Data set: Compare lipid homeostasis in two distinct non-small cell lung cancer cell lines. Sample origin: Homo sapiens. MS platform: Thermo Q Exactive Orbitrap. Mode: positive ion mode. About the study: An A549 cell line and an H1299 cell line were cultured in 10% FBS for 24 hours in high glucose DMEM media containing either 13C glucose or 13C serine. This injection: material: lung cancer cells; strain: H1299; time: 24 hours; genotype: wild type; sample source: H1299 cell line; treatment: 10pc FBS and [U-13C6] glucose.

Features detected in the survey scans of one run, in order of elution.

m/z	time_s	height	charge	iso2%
643.598	950	2.6e6	1	71
878.700	950	1.6e6	1	21
610.567	950	1.4e6	1	-
935.928	950	1.2e6	-	-
756.672	950	1.1e6	-	-
652.628	950	1.0e6	-	-
757.676	950	9.0e5	1	24
616.588	950	8.8e5	-	-
650.621	950	6.6e5	-	-
645.543	950	6.5e5	1	30
648.553	950	6.1e5	1	77
939.942	950	6.1e5	-	-
938.940	950	5.8e5	-	-
881.711	950	4.5e5	1	74
612.574	950	4.5e5	-	-
864.802	950	3.8e5	1	-
676.661	950	3.5e5	1	-
941.952	950	3.3e5	-	-
608.561	950	1.8e6	1	-
617.591	950	7.1e5	-	-
605.551	951	2.3e6	1	22
846.688	951	4.7e5	-	-
615.585	951	4.4e5	-	-
624.629	951	3.4e5	1	-
612.624	951	3.3e5	-	-
594.593	951	4.8e5	-	-
580.597	951	3.9e5	1	-
610.617	951	3.6e5	-	-
940.949	951	3.2e5	-	-
613.627	952	5.7e5	1	-
609.614	952	4.1e5	-	-
822.674	952	2.2e6	1	14
924.895	952	7.2e5	-	-
601.587	952	6.0e5	1	-
611.621	952	5.2e5	-	-
668.655	952	4.3e5	1	-
615.634	952	3.9e5	-	-
874.630	953	7.4e5	1	25
856.662	954	6.7e5	1	57
874.708	954	3.2e6	1	80
